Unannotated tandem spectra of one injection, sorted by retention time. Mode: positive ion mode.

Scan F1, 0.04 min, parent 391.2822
BEGIN PEAKS
279.172, 100
148.949, 96
166.847, 31
113.044, 29
261.197, 16
71.016, 13
237.264, 7
299.272, 5
367.773, 3
373.181, 3
END PEAKS

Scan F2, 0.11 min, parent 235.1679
BEGIN PEAKS
217.236, 100
207.108, 44
199.205, 24
147.018, 24
133.038, 20
191.127, 17
194.067, 16
175.116, 13
164.939, 9
86.984, 8
208.978, 7
163.985, 7
118.135, 6
212.994, 6
138.070, 6
76.058, 6
END PEAKS

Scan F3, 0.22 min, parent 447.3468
BEGIN PEAKS
141.122, 100
289.242, 81
431.139, 46
85.052, 21
307.170, 19
428.832, 19
343.139, 18
403.285, 16
288.323, 16
422.010, 15
149.023, 13
98.945, 13
384.065, 12
429.970, 11
82.983, 6
384.976, 6
392.789, 5
344.968, 4
387.139, 4
166.974, 3
END PEAKS

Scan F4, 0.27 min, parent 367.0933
BEGIN PEAKS
309.112, 100
340.094, 90
349.079, 72
307.279, 33
325.022, 32
191.017, 30
331.198, 29
219.181, 27
213.115, 25
337.171, 22
193.089, 21
269.065, 21
174.931, 18
273.035, 17
323.353, 17
122.899, 13
247.201, 13
327.030, 12
255.248, 12
109.001, 12
350.092, 11
267.206, 11
133.021, 9
187.222, 7
310.323, 6
347.153, 6
END PEAKS

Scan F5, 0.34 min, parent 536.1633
BEGIN PEAKS
519.159, 100
503.169, 31
281.086, 20
518.147, 7
476.040, 5
299.136, 4
297.114, 3
END PEAKS

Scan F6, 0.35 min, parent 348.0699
BEGIN PEAKS
136.089, 100
330.410, 39
305.199, 21
285.052, 19
277.182, 13
322.042, 13
300.103, 11
230.120, 10
304.079, 9
267.325, 9
131.040, 9
288.206, 7
191.236, 6
211.212, 6
181.128, 6
137.949, 5
END PEAKS

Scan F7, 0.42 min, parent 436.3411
BEGIN PEAKS
391.387, 100
419.416, 45
324.957, 11
295.158, 6
317.291, 6
401.244, 6
307.145, 5
420.735, 5
404.416, 5
347.060, 5
376.957, 4
99.088, 4
315.368, 3
393.438, 3
END PEAKS

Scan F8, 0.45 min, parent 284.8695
BEGIN PEAKS
284.869, 100
164.921, 18
184.890, 8
154.932, 8
188.081, 7
243.729, 6
91.104, 6
96.029, 6
96.128, 5
END PEAKS

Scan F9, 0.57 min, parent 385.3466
BEGIN PEAKS
367.300, 100
241.090, 29
96.949, 16
109.036, 14
315.137, 14
195.019, 12
324.974, 12
133.141, 11
332.214, 11
355.703, 11
81.061, 10
205.208, 9
179.076, 9
300.852, 8
323.205, 8
341.167, 8
349.141, 7
199.086, 6
258.857, 6
218.791, 5
273.322, 5
247.158, 5
368.248, 5
148.943, 5
326.322, 5
135.167, 4
217.190, 4
221.270, 4
END PEAKS

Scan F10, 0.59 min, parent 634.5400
BEGIN PEAKS
617.672, 100
313.316, 49
287.187, 26
257.085, 14
563.095, 12
518.930, 10
502.128, 10
536.272, 8
574.088, 8
599.622, 7
589.170, 7
591.525, 6
597.863, 5
460.800, 5
477.322, 4
596.379, 4
571.827, 4
END PEAKS

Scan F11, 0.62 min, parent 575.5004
BEGIN PEAKS
313.279, 100
263.213, 79
501.519, 63
557.075, 59
174.206, 53
514.939, 53
511.358, 44
329.215, 42
146.973, 38
557.769, 36
365.425, 29
343.331, 28
454.107, 26
314.295, 25
134.967, 24
513.453, 24
478.383, 23
545.441, 23
177.193, 22
137.041, 21
320.137, 20
442.048, 19
163.112, 19
537.922, 18
426.409, 18
298.317, 17
516.080, 17
218.148, 16
END PEAKS

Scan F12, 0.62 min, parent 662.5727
BEGIN PEAKS
645.634, 100
341.385, 49
644.217, 25
654.100, 19
619.952, 18
627.758, 16
361.378, 15
564.555, 11
379.347, 9
376.292, 8
567.019, 8
363.040, 7
602.308, 7
414.290, 6
590.498, 6
455.355, 6
366.416, 4
433.182, 4
END PEAKS

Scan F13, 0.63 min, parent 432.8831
BEGIN PEAKS
415.144, 100
323.088, 40
416.250, 32
321.001, 27
289.032, 19
391.137, 19
333.396, 18
373.009, 16
261.060, 13
343.145, 11
424.440, 10
293.031, 10
309.221, 9
406.092, 8
388.342, 7
318.875, 7
369.327, 7
315.378, 7
302.288, 7
337.204, 6
208.919, 6
285.052, 6
314.376, 6
275.245, 5
413.456, 5
389.038, 5
405.215, 5
247.198, 5
END PEAKS

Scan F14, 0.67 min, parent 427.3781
BEGIN PEAKS
269.282, 100
287.280, 30
128.954, 22
315.326, 18
409.115, 13
410.149, 11
383.120, 9
185.183, 8
111.046, 7
339.124, 4
268.318, 4
367.196, 4
401.988, 4
297.193, 3
326.240, 3
END PEAKS

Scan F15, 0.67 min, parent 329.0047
BEGIN PEAKS
252.893, 100
251.040, 70
311.283, 21
177.115, 19
269.286, 14
195.165, 14
303.081, 13
197.062, 12
255.268, 11
209.089, 11
267.042, 10
312.171, 9
283.128, 9
266.264, 8
174.945, 6
310.294, 5
207.105, 5
249.085, 5
233.043, 5
293.212, 4
END PEAKS

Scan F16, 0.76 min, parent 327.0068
BEGIN PEAKS
250.992, 100
309.312, 26
267.229, 22
213.088, 11
175.119, 11
195.090, 8
98.894, 5
177.216, 5
290.811, 5
292.080, 5
299.122, 5
255.047, 4
265.173, 4
193.174, 4
308.308, 3
251.781, 3
END PEAKS

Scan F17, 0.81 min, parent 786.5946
BEGIN PEAKS
184.026, 100
743.605, 14
185.123, 9
694.618, 9
644.963, 7
595.443, 6
725.424, 5
688.856, 4
600.479, 4
439.446, 3
END PEAKS

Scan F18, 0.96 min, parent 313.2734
BEGIN PEAKS
295.168, 100
272.213, 32
243.188, 18
227.189, 17
89.092, 17
270.045, 17
239.208, 16
267.105, 16
123.115, 15
97.093, 15
289.843, 14
196.054, 12
257.284, 12
94.933, 12
74.068, 12
253.025, 11
308.298, 11
81.091, 11
214.850, 9
121.108, 9
159.104, 8
124.908, 8
280.313, 7
260.175, 6
109.070, 5
290.892, 4
END PEAKS

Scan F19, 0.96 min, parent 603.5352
BEGIN PEAKS
571.821, 100
585.221, 91
594.510, 87
135.038, 68
319.390, 54
591.046, 53
291.304, 51
559.062, 40
586.280, 37
247.285, 37
490.507, 31
149.027, 30
245.189, 29
541.114, 29
339.339, 27
403.077, 25
478.894, 23
561.985, 21
529.815, 21
515.362, 20
428.380, 19
505.843, 18
221.177, 17
533.458, 17
544.282, 17
559.895, 17
181.228, 15
329.958, 14
END PEAKS

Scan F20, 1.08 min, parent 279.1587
BEGIN PEAKS
204.955, 100
149.043, 29
261.175, 11
166.945, 8
201.134, 6
151.169, 6
223.150, 4
163.205, 3
END PEAKS

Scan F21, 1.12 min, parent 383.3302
BEGIN PEAKS
365.300, 100
239.256, 36
322.951, 28
366.039, 26
225.117, 13
253.280, 10
271.330, 10
250.897, 8
175.152, 8
145.016, 8
285.137, 7
361.079, 7
229.217, 7
340.906, 6
337.403, 6
325.670, 6
338.912, 6
207.195, 5
151.106, 5
310.047, 4
159.122, 4
364.287, 4
287.267, 4
173.185, 3
105.008, 3
END PEAKS

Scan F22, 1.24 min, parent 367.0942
BEGIN PEAKS
309.132, 100
340.156, 61
349.258, 42
323.266, 16
344.027, 11
307.209, 11
283.176, 11
194.189, 7
201.202, 6
308.284, 6
343.019, 5
241.062, 5
321.201, 5
295.020, 4
145.011, 4
141.941, 4
171.082, 4
245.204, 3
309.789, 3
340.936, 3
350.400, 3
325.328, 3
END PEAKS

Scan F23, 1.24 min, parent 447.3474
BEGIN PEAKS
141.159, 100
289.153, 87
429.158, 44
431.276, 39
307.205, 37
85.025, 26
411.044, 18
430.180, 14
148.822, 13
99.096, 12
387.067, 8
361.007, 8
304.919, 7
327.246, 7
412.405, 6
180.181, 6
406.944, 6
404.984, 6
403.108, 6
372.025, 5
404.159, 4
349.060, 4
377.063, 4
END PEAKS

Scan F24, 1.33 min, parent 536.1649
BEGIN PEAKS
519.166, 100
503.195, 34
281.081, 30
517.997, 6
449.973, 3
476.024, 3
493.997, 3
END PEAKS

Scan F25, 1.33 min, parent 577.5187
BEGIN PEAKS
265.242, 100
247.253, 46
559.428, 39
321.283, 36
239.265, 33
567.939, 20
533.975, 17
547.497, 16
323.166, 16
137.129, 15
568.908, 15
179.094, 14
313.355, 13
560.326, 13
517.205, 12
532.997, 12
264.189, 12
503.721, 12
135.026, 12
149.165, 8
136.119, 8
177.132, 8
535.125, 7
293.210, 7
125.082, 7
481.172, 7
122.994, 7
550.961, 7
END PEAKS

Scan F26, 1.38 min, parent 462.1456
BEGIN PEAKS
445.173, 100
444.141, 34
403.103, 10
427.252, 9
308.346, 9
363.981, 9
127.114, 7
439.054, 7
430.310, 5
418.193, 5
419.010, 4
419.934, 4
401.432, 4
290.248, 3
END PEAKS

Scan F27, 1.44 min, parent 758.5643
BEGIN PEAKS
184.030, 100
281.083, 32
502.382, 19
430.251, 18
429.305, 17
741.005, 15
503.261, 11
486.438, 8
740.310, 8
604.731, 6
408.276, 6
628.860, 5
661.365, 4
265.028, 4
355.189, 4
685.045, 3
END PEAKS

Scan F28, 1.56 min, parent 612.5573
BEGIN PEAKS
577.702, 100
313.262, 96
595.649, 90
357.176, 87
339.232, 76
356.398, 75
594.771, 30
579.014, 25
541.460, 22
603.440, 22
282.035, 15
292.941, 15
355.270, 15
241.016, 15
418.032, 14
344.242, 14
358.214, 13
461.424, 13
416.957, 11
604.365, 10
414.338, 9
597.872, 8
314.170, 8
514.983, 7
439.014, 7
498.514, 6
485.939, 5
527.953, 5
END PEAKS

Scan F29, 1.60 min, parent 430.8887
BEGIN PEAKS
320.955, 100
412.855, 34
343.272, 29
319.021, 21
359.223, 21
341.126, 17
405.082, 16
311.178, 16
370.920, 14
395.251, 13
364.845, 13
374.238, 12
272.326, 12
413.797, 10
386.928, 10
342.027, 9
165.075, 8
345.972, 6
285.185, 6
166.118, 6
231.178, 5
390.320, 5
317.160, 5
388.860, 4
210.998, 4
367.269, 4
267.264, 4
202.070, 4
END PEAKS

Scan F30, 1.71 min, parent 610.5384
BEGIN PEAKS
355.083, 100
313.300, 27
593.615, 16
575.587, 15
356.214, 9
221.180, 8
577.189, 7
551.211, 6
425.246, 5
521.228, 4
549.189, 4
578.404, 3
END PEAKS

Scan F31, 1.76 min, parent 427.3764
BEGIN PEAKS
269.205, 100
315.257, 22
287.312, 21
409.292, 9
367.197, 8
129.108, 8
203.108, 6
111.141, 5
386.983, 3
353.335, 3
141.024, 3
END PEAKS

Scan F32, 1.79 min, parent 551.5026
BEGIN PEAKS
239.211, 100
315.282, 21
532.863, 15
196.980, 11
491.028, 11
508.268, 11
481.023, 10
479.289, 9
422.942, 9
453.275, 9
549.059, 8
454.309, 8
240.200, 8
124.993, 7
411.261, 7
343.234, 7
455.272, 6
293.192, 5
485.989, 5
403.286, 5
495.304, 4
491.974, 4
END PEAKS

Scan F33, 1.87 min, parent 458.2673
BEGIN PEAKS
441.304, 100
287.332, 36
269.246, 21
399.223, 15
398.011, 14
440.107, 13
154.950, 12
360.908, 11
312.083, 11
303.173, 10
441.974, 9
234.134, 8
229.152, 8
417.074, 7
149.117, 7
432.207, 6
413.970, 6
343.092, 5
385.269, 5
203.190, 4
372.113, 4
248.203, 4
416.327, 4
368.052, 3
189.165, 3
413.310, 3
END PEAKS

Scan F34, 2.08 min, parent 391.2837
BEGIN PEAKS
279.199, 100
148.915, 98
113.045, 26
261.255, 19
166.996, 18
373.179, 7
329.736, 5
278.230, 4
374.885, 4
290.296, 4
313.313, 4
374.054, 3
368.027, 3
END PEAKS

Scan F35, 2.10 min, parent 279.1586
BEGIN PEAKS
205.003, 100
261.240, 31
148.979, 31
219.094, 11
232.886, 10
167.143, 7
271.107, 4
150.976, 4
249.192, 4
223.175, 3
END PEAKS

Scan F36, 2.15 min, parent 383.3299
BEGIN PEAKS
365.181, 100
366.001, 32
322.992, 23
309.209, 19
199.200, 17
175.112, 14
197.173, 13
337.258, 13
321.756, 13
315.285, 12
299.179, 12
297.359, 11
342.289, 11
191.146, 10
111.146, 9
339.053, 8
348.856, 8
325.327, 7
177.112, 7
341.020, 6
163.137, 6
363.041, 5
340.060, 5
288.118, 5
81.074, 4
105.026, 4
243.305, 4
123.027, 4
END PEAKS

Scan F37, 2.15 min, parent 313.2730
BEGIN PEAKS
313.273, 100
271.166, 24
257.249, 7
143.904, 5
211.885, 5
271.141, 5
284.242, 5
END PEAKS

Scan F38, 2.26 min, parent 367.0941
BEGIN PEAKS
309.112, 100
340.059, 33
348.761, 10
308.189, 9
306.920, 9
104.978, 4
341.978, 4
341.006, 3
169.092, 3
305.329, 3
263.166, 3
END PEAKS

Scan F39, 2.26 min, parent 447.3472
BEGIN PEAKS
141.026, 100
289.154, 97
431.251, 90
307.221, 55
429.369, 48
420.894, 47
99.066, 45
85.109, 26
430.263, 23
428.431, 22
149.041, 18
387.010, 17
396.293, 15
287.322, 12
403.112, 10
184.036, 9
424.039, 9
170.012, 8
343.051, 8
402.158, 7
218.168, 7
122.991, 6
422.004, 6
406.070, 6
261.274, 5
359.278, 5
313.062, 4
363.451, 4
END PEAKS

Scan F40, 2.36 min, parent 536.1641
BEGIN PEAKS
519.179, 100
503.270, 46
281.068, 25
299.080, 15
517.951, 10
301.335, 4
528.223, 4
492.384, 3
437.946, 3
475.847, 3
415.024, 3
326.798, 3
527.353, 3
END PEAKS

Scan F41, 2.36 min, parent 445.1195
BEGIN PEAKS
429.086, 100
427.307, 12
436.479, 11
284.931, 5
307.344, 4
434.903, 4
286.026, 4
385.989, 4
253.119, 3
369.424, 3
END PEAKS

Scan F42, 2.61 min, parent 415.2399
BEGIN PEAKS
103.039, 100
133.086, 52
177.112, 19
147.065, 16
131.070, 13
103.075, 11
175.096, 8
235.117, 8
191.091, 7
102.067, 7
124.081, 6
221.139, 5
207.122, 5
163.096, 5
161.045, 4
146.094, 4
219.122, 4
109.057, 3
121.086, 3
END PEAKS

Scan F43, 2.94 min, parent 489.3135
BEGIN PEAKS
133.086, 100
177.112, 40
102.067, 19
124.080, 15
221.138, 11
155.099, 10
199.125, 9
146.093, 7
131.070, 6
175.096, 5
265.163, 3
168.106, 3
END PEAKS

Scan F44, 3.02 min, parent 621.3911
BEGIN PEAKS
133.086, 100
177.112, 36
102.067, 16
124.080, 12
221.138, 10
155.099, 9
131.070, 8
199.125, 6
146.094, 5
175.096, 4
117.091, 4
END PEAKS

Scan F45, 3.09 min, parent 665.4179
BEGIN PEAKS
133.086, 100
177.112, 36
102.067, 18
124.080, 12
221.138, 8
131.070, 8
155.099, 6
175.096, 6
146.094, 6
117.091, 5
199.125, 5
END PEAKS

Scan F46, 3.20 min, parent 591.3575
BEGIN PEAKS
582.759, 100
547.341, 98
177.065, 90
503.378, 82
132.983, 74
309.208, 57
353.251, 51
573.612, 49
221.125, 47
397.248, 45
265.139, 45
441.334, 34
485.378, 29
569.046, 26
459.321, 25
415.310, 18
175.010, 16
371.281, 15
251.788, 15
327.310, 15
574.388, 15
529.418, 13
219.112, 10
267.163, 9
311.100, 9
283.268, 9
560.711, 7
295.731, 7
END PEAKS

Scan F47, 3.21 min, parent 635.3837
BEGIN PEAKS
591.446, 100
177.064, 71
626.936, 56
547.470, 55
353.244, 51
397.279, 50
309.201, 50
617.637, 49
265.218, 46
221.107, 40
132.968, 36
441.335, 32
529.458, 28
485.416, 25
503.356, 23
459.380, 17
371.306, 17
613.115, 16
618.565, 15
415.270, 14
327.261, 13
175.093, 13
311.346, 11
219.138, 10
573.479, 9
223.132, 9
267.208, 8
603.233, 6
END PEAKS

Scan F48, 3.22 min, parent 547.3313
BEGIN PEAKS
538.787, 100
133.006, 82
177.089, 75
503.345, 73
459.400, 54
309.231, 44
221.132, 44
265.175, 42
353.288, 40
529.620, 34
397.313, 27
441.384, 23
525.011, 21
415.373, 17
251.763, 13
175.063, 11
327.274, 11
371.283, 10
273.737, 10
283.163, 9
485.469, 9
219.095, 8
207.782, 7
530.490, 6
295.873, 6
267.213, 5
539.545, 5
223.118, 5
END PEAKS

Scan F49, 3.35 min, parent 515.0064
BEGIN PEAKS
505.830, 100
506.571, 60
433.010, 23
414.879, 11
497.303, 8
509.956, 6
232.288, 6
453.319, 5
504.132, 5
479.502, 5
496.568, 4
483.492, 4
498.137, 4
443.965, 4
461.280, 4
431.212, 4
254.138, 4
462.215, 4
474.688, 3
351.134, 3
510.882, 3
503.441, 3
221.095, 3
439.960, 3
END PEAKS

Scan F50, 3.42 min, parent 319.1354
BEGIN PEAKS
177.173, 100
265.031, 73
199.148, 64
275.125, 64
243.285, 56
199.823, 54
295.807, 32
296.947, 32
263.032, 28
244.187, 27
151.054, 27
89.060, 26
234.877, 26
255.248, 23
310.269, 23
196.143, 19
301.180, 18
250.081, 15
209.037, 15
147.092, 13
304.933, 12
283.187, 10
291.175, 10
284.286, 9
121.004, 8
248.178, 8
117.082, 4
END PEAKS

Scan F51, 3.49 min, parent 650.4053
BEGIN PEAKS
633.459, 100
642.100, 94
605.479, 46
615.395, 23
597.526, 17
632.215, 16
441.419, 13
569.229, 10
622.616, 10
221.229, 10
295.781, 10
590.865, 10
587.617, 9
547.532, 9
462.465, 9
177.147, 8
580.438, 8
623.929, 8
616.015, 7
494.322, 7
538.180, 7
455.449, 7
264.958, 7
555.178, 6
529.017, 6
534.988, 6
553.482, 6
582.475, 6
END PEAKS

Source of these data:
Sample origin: Papio anubis
Mass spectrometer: LTQ Orbitrap Velos (Thermo Scientific)
Preparation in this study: Lipid extraction from fetal left ventricle tissue; nanoACQUITY UPLC HSS T3 reverse-phase column, positive ESI, LTQ Orbitrap Velos, m/z 200-2000.
Material: fetal cardiac tissue
Data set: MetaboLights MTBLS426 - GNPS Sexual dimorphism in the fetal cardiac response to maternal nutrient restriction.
